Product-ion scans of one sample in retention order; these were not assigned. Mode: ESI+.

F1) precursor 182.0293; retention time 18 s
159.0131	100
113.9638	87
131.9743	38
159.9691	25
141.9587	19
130.9820	14
116.9662	14
72.9373	13
160.0134	12
144.9975	11
90.9476	9
156.9974	7
161.0092	4
158.0169	4

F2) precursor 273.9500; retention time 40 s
232.9277	100
234.9517	76
250.9418	44
211.9307	29
204.9356	29
84.9601	22
176.9397	12
252.9176	11
229.9371	10
233.9161	10
226.8958	10
208.8857	10
158.9286	8
211.9124	7

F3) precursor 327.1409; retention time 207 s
263.9045	100
281.9195	27
286.9244	17
264.9057	11
137.0585	9
304.9364	8
89.0595	4
78.0984	4
258.2394	4

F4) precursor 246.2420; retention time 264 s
124.0869	100
176.9718	51
246.2420	46
194.9827	26
224.9594	24
204.9696	20
128.9522	15
146.9633	13
201.9457	10
206.9508	5
88.9690	3
88.0763	3
204.1227	3
106.0870	3

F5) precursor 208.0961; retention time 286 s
84.9596	100
167.0701	66
143.9967	44
95.0490	40
102.9701	22
125.9861	17
149.0596	11
120.9808	9
168.0735	9
162.0072	5
123.0804	5
121.0283	5
117.9594	3
96.0522	3

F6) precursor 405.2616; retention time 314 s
405.2607	100
365.1409	19
184.0748	6
80.9484	5
347.8690	5
124.8579	5
158.0766	5
99.9357	4
90.9775	4

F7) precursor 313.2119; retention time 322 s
91.0541	100
313.2120	76
149.0231	37
268.0963	18
92.0584	7
286.1108	6
73.0292	6
150.0286	5
95.0498	3
95.0858	3
57.0706	2

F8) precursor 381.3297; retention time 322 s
381.3292	100
145.0429	22
129.0478	18
363.3184	7
364.3290	3
365.3040	3
131.0285	2
347.2926	1
82.9452	1
335.8650	1
113.0177	1
146.0451	1
64.0163	1
95.0171	1

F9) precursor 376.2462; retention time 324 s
330.2460	100
90.9773	75
335.1347	18
284.2369	17
57.0707	17
337.1814	17
135.9096	15
106.9192	15
154.0018	15
72.9578	14

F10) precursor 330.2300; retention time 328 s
171.0137	100
207.1238	37
239.1129	28
124.0871	28
307.2113	23
155.0206	21
165.1155	19
153.0051	15
265.8921	15
240.1174	12
172.0157	10
162.9085	6
223.1194	6
237.8959	6

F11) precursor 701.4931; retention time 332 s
373.2320	100
327.2260	82
90.9765	46
374.2358	22
328.2291	18
184.0731	5
373.1658	3

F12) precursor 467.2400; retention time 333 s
339.1832	100
189.0056	52
341.1783	32
340.1856	30
203.0214	25
199.0264	24
185.0108	24
174.9901	22
337.1667	18
357.1998	17
213.0420	14
217.0371	13
191.0009	13
170.9950	11

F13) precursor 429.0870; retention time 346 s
90.9766	100
91.0573	90
359.0278	66
158.9639	61
167.0552	43
360.0295	26
73.0471	25
383.2976	20
226.9544	16
149.0465	13
361.0303	6
343.0019	6
114.0736	4
168.1913	3

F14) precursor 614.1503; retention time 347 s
91.0573	100
167.0553	46
73.0470	30
299.0607	29
223.0669	24
359.0275	23
225.0458	13
300.0677	13
149.0468	12
285.0129	12
344.9823	11
419.0061	10
355.0768	9
360.0328	8

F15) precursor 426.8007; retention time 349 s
90.9765	100
73.0656	16
80.9486	6
190.9046	4
169.8139	4
100.9602	4
131.1085	3
95.8898	3
67.8899	3

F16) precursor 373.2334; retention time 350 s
327.2262	100
90.9766	93
328.2295	24
373.2355	22
327.1915	6

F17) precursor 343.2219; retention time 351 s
343.2218	100
90.9775	15
299.1999	9
107.9677	8
189.1399	2
89.0605	2
314.9664	2
121.1634	2

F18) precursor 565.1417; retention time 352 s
90.9765	100
329.2418	78
158.9661	43
226.9514	21
330.2451	19
429.1677	15
311.2960	5
430.1779	4
409.3366	2
555.7092	2

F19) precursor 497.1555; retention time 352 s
90.9765	100
158.9639	57
226.9512	46
329.2481	11
294.9415	4
490.1562	3
429.1754	3

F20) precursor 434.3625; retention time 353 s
393.2969	100
394.3015	34
90.9766	29
158.9661	26
434.3674	19
388.3603	17
226.9540	5
184.8907	4
89.0602	4
389.3643	3
252.8792	3
108.0969	3
169.8390	3
264.0681	3

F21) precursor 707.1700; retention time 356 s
707.1687	100
91.0573	41
357.0677	24
73.0470	24
358.0745	18
301.0645	15
361.0317	15
93.0552	14
287.0111	12
431.0941	12
167.0574	11
359.0721	7
362.0316	7
355.0740	7

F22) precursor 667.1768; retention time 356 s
91.0573	100
359.0284	63
90.9766	60
158.9641	37
167.0553	35
226.9515	33
73.0470	29
360.0298	22
225.0461	18
239.0987	16
429.0952	13
355.0744	12
343.0027	10
361.0320	9

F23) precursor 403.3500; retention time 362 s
90.9766	100
158.9640	90
403.3541	37
226.9512	22
64.9782	10
294.9424	4
132.9885	4
80.9485	2
338.3711	2
121.1586	2

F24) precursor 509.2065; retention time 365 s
90.9766	100
373.2326	82
327.2323	72
158.9661	21
328.2332	11
374.2390	10
343.2256	7
89.0606	6
278.1850	6
223.8313	5
200.8589	5
63.9480	4

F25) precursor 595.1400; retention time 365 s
299.0606	100
255.0574	42
223.0668	37
91.0582	34
225.0463	34
355.0762	33
90.9773	33
300.0625	20
323.0503	11
73.0474	11
462.0472	9
158.9652	8
573.8403	8
88.8902	8

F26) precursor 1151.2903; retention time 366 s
91.0574	100
73.0476	27
285.0136	27
167.0575	24
357.0743	24
359.0317	13
361.0338	13
301.0627	12
225.0456	12
93.0548	12
355.0741	12
239.0973	11
300.0641	11
360.0307	11

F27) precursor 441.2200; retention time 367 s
90.9766	100
373.2324	66
327.2267	66
328.2350	23
158.9656	22
374.2427	18
59.0611	8
358.3707	5
319.2321	5
160.0120	4
239.9492	4
313.8256	4
127.9729	4
324.3550	4

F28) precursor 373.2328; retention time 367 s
90.9765	100
327.2264	67
373.2378	16
158.9658	11
328.2355	10
91.0575	3
329.2473	3
238.9088	3

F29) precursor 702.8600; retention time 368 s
226.9514	100
90.9766	96
158.9640	86
355.0749	14
294.9418	14
362.9298	9
91.0578	8
223.0654	5
317.2153	5
189.8880	5
227.9582	5
198.1838	4
230.0350	4
182.1770	4

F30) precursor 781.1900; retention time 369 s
781.1887	100
91.0573	71
357.0683	37
301.0586	34
73.0471	33
356.0715	23
361.0335	22
93.0544	20
359.0658	18
358.0678	17
287.0115	17
300.0661	16
167.0575	16
299.0652	16

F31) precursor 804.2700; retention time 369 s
237.0789	100
158.9651	14
90.9771	13
238.0834	9
359.0620	9
467.1091	8
468.1098	8
91.0578	7
226.9550	7
542.1187	6
360.0638	6
355.0691	6
311.1009	5
62.9824	5

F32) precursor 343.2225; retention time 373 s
343.2221	100
107.9667	48
90.9772	24
299.1992	19
89.0602	6
136.0503	4
91.0493	4

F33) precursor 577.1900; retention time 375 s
90.9766	100
373.2338	73
327.2270	67
328.2342	12
374.2406	12
226.9538	9
158.9661	8
531.8560	7
342.8730	7
469.1109	6
539.2684	6
71.0814	5

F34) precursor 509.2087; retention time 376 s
327.2263	100
90.9766	95
373.2322	70
328.2351	24
158.9662	23
374.2407	16
343.2252	8
89.0602	6
470.0028	5
88.9457	5
228.0591	4
55.0113	4
348.2828	4
72.9942	4

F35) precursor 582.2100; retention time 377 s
237.0790	100
238.0798	20
90.9773	15
107.9672	7
226.9539	4
239.0793	3
311.0991	3
362.2217	3
158.9652	3
508.8696	3
255.0602	2
79.1093	2
176.0995	2

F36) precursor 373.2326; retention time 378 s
90.9766	100
327.2263	75
373.2348	18
328.2360	15
158.9660	8
327.1926	5
238.9103	4
298.3427	3

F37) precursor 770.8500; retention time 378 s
226.9515	100
158.9662	72
90.9765	71
362.9305	12
294.9410	10
642.5524	6
569.6711	6

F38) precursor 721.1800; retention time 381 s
91.0573	100
721.1830	84
237.0827	36
239.0800	35
357.0741	35
238.0833	33
361.0312	33
301.0624	16
73.0475	15
358.0721	15
167.0569	14
93.0550	13
227.0421	13
363.0265	13

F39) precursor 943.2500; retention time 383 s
91.0573	100
237.0825	42
301.0621	31
299.0654	27
93.0548	26
73.0475	25
287.0095	25
357.0712	22
238.0815	20
239.0783	18
361.0305	13
355.0755	13
356.0731	12
358.0722	12

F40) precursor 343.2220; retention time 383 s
343.2226	100
90.9776	23
107.9679	19
299.1992	18
140.0695	6
327.2042	5
89.0601	5
266.8819	4

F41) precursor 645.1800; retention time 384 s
373.2318	100
90.9766	86
327.2263	73
374.2424	11
158.9646	11
328.2371	8
177.8052	7
125.9862	6
59.0519	5

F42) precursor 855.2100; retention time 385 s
91.0573	100
357.0673	58
73.0470	52
287.0117	32
301.0645	31
355.0705	28
855.2058	27
361.0264	26
358.0692	26
359.0667	26
299.0658	25
356.0700	25
167.0551	25
300.0672	17

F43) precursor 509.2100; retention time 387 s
90.9766	100
373.2320	80
327.2263	79
374.2441	18
328.2345	18
89.0603	8
158.9658	6
74.0337	4
182.0473	4

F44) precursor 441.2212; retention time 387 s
90.9766	100
327.2264	90
373.2323	71
328.2358	19
374.2414	17
158.9660	13
59.0610	8
306.8953	4
271.1576	4
385.8711	4
122.8383	4
57.0705	3
191.1946	3
169.0396	3

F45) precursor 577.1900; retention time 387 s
373.2326	100
90.9765	80
327.2267	73
328.2342	23
158.9656	12
374.2407	11
276.0735	7
460.9547	7
343.2283	6
234.0049	6
104.1237	6
91.0584	6

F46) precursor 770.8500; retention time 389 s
226.9513	100
90.9766	72
158.9639	68
294.9391	10
362.9301	6
355.9807	5
546.1170	5
81.0400	5
117.0785	4
706.1707	4
115.9337	4
94.9866	4
66.8965	4

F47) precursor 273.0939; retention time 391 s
273.0939	100
150.1044	4
233.0790	1
90.9774	1
100.0535	1
189.8410	1
256.0958	1
103.9130	1
149.1891	1
216.8270	1
102.9843	1

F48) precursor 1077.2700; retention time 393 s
91.0573	100
357.0677	33
73.0470	31
299.0603	26
355.0692	25
356.0698	25
167.0554	22
361.0256	22
301.0579	22
285.0082	19
300.0608	19
287.0064	17
360.0278	15
93.0543	14

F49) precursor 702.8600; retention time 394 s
226.9514	100
90.9765	77
158.9640	71
294.9441	12
362.9329	11
91.0582	8
355.0729	4
285.0081	3
227.9574	3
299.0652	2
320.0777	2
224.7770	2
356.6535	2

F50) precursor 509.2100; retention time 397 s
90.9765	100
327.2261	85
373.2319	71
328.2351	19
374.2434	16
158.9654	8
469.3814	5
220.1791	4
220.2002	4
467.7397	4
73.0291	4
201.9405	3

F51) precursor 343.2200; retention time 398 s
343.2217	100
90.9773	22
299.2003	18
107.9677	15
133.0866	5
73.0442	4
64.0403	3
51.9047	3

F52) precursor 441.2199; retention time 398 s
90.9765	100
327.2259	91
373.2318	90
374.2430	22
328.2350	16
59.0609	8
158.9654	7
238.9101	5
284.1776	4
374.2000	4
73.0290	4
242.9980	3
143.9440	3
260.2062	3

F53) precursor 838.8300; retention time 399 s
226.9513	100
158.9640	67
90.9765	50
73.0289	12
362.9324	7
294.9407	5
249.1472	5
192.8307	5
187.9713	4
166.9290	4
58.9691	4
55.9268	3

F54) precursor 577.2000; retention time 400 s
373.2320	100
327.2319	85
90.9765	69
374.2421	33
328.2305	20
158.9647	9
509.2191	6
73.0291	6
79.8821	6
206.9452	5
145.9584	5
55.9394	5

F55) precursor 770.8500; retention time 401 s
226.9513	100
90.9766	64
158.9640	63
294.9422	14
362.9318	11
226.9308	5
85.9231	3
560.6101	3
605.7794	3
637.9727	2
124.9727	2
98.8764	2

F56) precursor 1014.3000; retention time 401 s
91.0573	100
237.0795	69
355.0706	50
299.0605	46
356.0771	26
167.0580	26
285.0129	26
359.0337	26
73.0477	23
360.0352	20
225.0454	11
238.0831	11
300.0634	9
430.0958	8

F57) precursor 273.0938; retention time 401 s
273.0938	100
150.1044	5
233.0790	1
90.9773	1
205.0478	1
88.0767	1
188.1360	1

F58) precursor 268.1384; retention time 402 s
90.9766	100
73.0286	36
158.9639	31
195.1226	10
89.0596	5
98.9841	4
132.9889	3
223.1207	3
133.0877	3
69.0707	2

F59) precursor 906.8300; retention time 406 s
226.9511	100
158.9641	67
90.9765	39
362.9297	9
91.0576	6
355.0746	6
294.9410	6
161.8032	5
314.7280	5

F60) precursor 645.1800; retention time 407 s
373.2317	100
327.2264	61
90.9765	50
374.2405	18
328.2323	8
509.2222	7
387.8137	5
50.9147	4
56.9063	3

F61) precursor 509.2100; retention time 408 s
327.2266	100
373.2319	86
90.9766	78
374.2436	24
328.2346	19
158.9659	9
89.0602	7
444.3685	5
213.8101	5
112.8435	4
60.0277	4

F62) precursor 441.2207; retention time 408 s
90.9765	100
373.2322	93
327.2259	90
328.2348	23
374.2435	22
158.9651	8
374.2022	5
271.1571	4
226.9541	4
352.3503	4
276.2017	4
81.1151	4
84.0556	4
64.9780	3

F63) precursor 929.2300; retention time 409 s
91.0584	100
73.0478	46
357.0680	36
287.0124	23
285.0146	23
355.0769	22
361.0265	21
358.0680	21
301.0651	21
93.0553	20
356.0698	19
299.0604	19
167.0582	19
300.0671	16

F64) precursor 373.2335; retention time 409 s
90.9765	100
327.2264	88
328.2354	18
373.2386	13
158.9656	4
91.9242	3
108.9147	2
80.1078	2

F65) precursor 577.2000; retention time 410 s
373.2318	100
327.2267	92
90.9765	91
374.2422	34
328.2360	24
553.0465	7
509.2243	7
441.2259	6
78.9641	4

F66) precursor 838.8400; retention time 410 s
226.9511	100
158.9639	74
90.9765	57
226.9308	7
362.9325	7
73.0289	7
430.9195	6
294.9422	6
210.1709	4
767.6751	4
292.9247	4
269.0117	3
98.0777	3
70.9208	3

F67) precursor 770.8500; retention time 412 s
226.9513	100
90.9766	62
158.9641	54
294.9429	11
362.9327	10
226.9309	5
430.9223	2
91.9299	2
159.9693	2
344.8355	2
492.7682	2
176.0404	2

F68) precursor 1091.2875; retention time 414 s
91.0574	100
237.0787	44
357.0731	35
361.0345	26
167.0575	25
73.0475	23
301.0612	18
300.0632	18
285.0110	16
239.0782	16
287.0077	14
355.0753	12
299.0630	12
286.0131	11

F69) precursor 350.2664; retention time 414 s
350.2663	100
304.2603	88
90.9773	10
305.2665	9
311.1276	9
283.0900	7
158.9655	7
311.2003	7
313.2251	6

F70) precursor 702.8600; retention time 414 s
226.9513	100
90.9766	71
158.9640	65
294.9380	15
362.9330	8
91.0580	6
226.9310	5
227.9576	3
355.0784	2
327.2343	2

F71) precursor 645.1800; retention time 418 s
373.2329	100
327.2255	68
90.9765	65
374.2418	21
328.2347	20
158.9656	10
391.9003	5
221.2828	5
138.9556	5
179.1964	4
127.9786	4

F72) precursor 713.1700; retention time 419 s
373.2321	100
327.2255	59
90.9765	44
90.9724	7
91.0578	7
255.0683	6
325.0439	6
225.0075	6
60.0042	5
56.0110	5

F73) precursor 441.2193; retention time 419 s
90.9765	100
327.2265	78
373.2322	52
328.2348	21
374.2409	16
158.9653	5
59.0610	5
104.0212	3
171.0311	3
71.0861	3

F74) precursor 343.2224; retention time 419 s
343.2213	100
90.9774	18
299.1998	8
107.9672	5
89.0602	4
133.0865	4
81.8741	4
56.9622	3
58.9058	3

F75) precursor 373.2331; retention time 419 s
90.9766	100
327.2260	84
328.2295	18
373.2383	17
327.1917	7
210.1703	2
199.9037	2
63.9300	2

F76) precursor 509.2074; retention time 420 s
373.2324	100
327.2262	96
90.9765	84
374.2352	32
328.2291	26
158.9654	7
361.7173	4
422.4909	4
71.0860	4
107.9881	4
131.9724	4
57.0707	3

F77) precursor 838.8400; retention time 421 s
226.9514	100
158.9638	72
90.9765	66
362.9316	15
294.9431	12
73.0293	4
258.7465	3
347.1056	3
744.4545	3
312.9769	3
214.1952	3
307.3102	3
94.9241	3
56.9217	2

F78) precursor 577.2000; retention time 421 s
327.2263	100
373.2312	97
90.9765	82
374.2415	32
91.0581	30
328.2351	24
239.0974	12
355.0745	9
158.9648	8
167.0573	8
299.0648	7
285.0143	7
375.2414	6
463.7178	6

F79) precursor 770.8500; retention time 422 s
226.9512	100
158.9640	61
90.9765	59
294.9381	13
362.9332	12
226.9311	6
227.9561	5

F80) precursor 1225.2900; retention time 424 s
91.0573	100
356.0768	33
355.0764	30
167.0579	29
285.0128	27
299.0635	25
359.0319	21
73.0475	15
361.0298	15
225.0464	14
300.0654	14
301.0631	12
360.0359	11
357.0724	11

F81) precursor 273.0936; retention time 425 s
273.0938	100
150.1047	4
90.9769	1
233.0783	1
91.9239	1
107.1471	1
76.0156	1

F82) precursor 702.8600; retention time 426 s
226.9513	100
158.9640	81
90.9766	74
294.9372	13
362.9324	8
91.0582	6
226.9310	5
227.9572	5
430.9200	2

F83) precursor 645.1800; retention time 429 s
373.2322	100
327.2261	83
90.9765	57
374.2428	28
328.2342	18
158.9655	7
634.1959	6
150.0785	4

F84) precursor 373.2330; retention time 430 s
90.9766	100
327.2258	79
373.2357	22
328.2293	19
170.9655	3
82.0086	2
137.8986	2

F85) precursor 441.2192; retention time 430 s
327.2262	100
90.9766	87
373.2320	74
374.2410	21
328.2346	20
59.0611	17
158.9659	8
73.0290	5
253.7464	4
305.7778	4

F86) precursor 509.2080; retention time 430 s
90.9766	100
327.2258	98
373.2322	78
328.2361	22
374.2414	19
158.9657	18
175.0150	5
189.7953	5
253.3086	4
89.0600	4
110.9253	4
56.9511	3

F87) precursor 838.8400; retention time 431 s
226.9512	100
90.9765	69
158.9639	69
362.9327	14
430.9214	10
294.9410	4
73.0292	4
814.7020	3
380.2142	3
181.8115	2
99.0415	2

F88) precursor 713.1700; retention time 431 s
373.2319	100
327.2270	63
90.9764	51
374.2416	12
328.2339	9
400.4777	9
509.2136	8
709.3896	7
210.8020	7
345.8969	7
398.4588	6
120.0420	6

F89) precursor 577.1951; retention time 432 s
373.2326	100
327.2266	95
90.9766	72
374.2415	33
328.2345	21
441.2260	9
158.9658	9
452.3610	6
224.2177	6
84.9305	5

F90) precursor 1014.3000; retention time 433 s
91.0572	100
237.0792	68
355.0707	54
299.0601	43
285.0087	31
73.0471	29
359.0353	29
167.0559	27
356.0764	24
301.0647	21
361.0338	20
371.1068	19
360.0342	19
357.0758	18

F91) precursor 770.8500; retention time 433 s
226.9512	100
90.9765	71
158.9639	66
362.9271	13
294.9434	11
226.9311	6
227.9568	3

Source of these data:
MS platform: Q Exactive
Preparation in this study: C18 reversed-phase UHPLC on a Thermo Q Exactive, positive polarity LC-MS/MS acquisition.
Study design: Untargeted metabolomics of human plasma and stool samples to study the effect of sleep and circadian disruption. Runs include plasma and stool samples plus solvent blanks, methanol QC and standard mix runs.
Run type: pooled QC
Method: C18 RP-UHPLC, positive mode, Q Exactive
Study: ONR HumanStudy
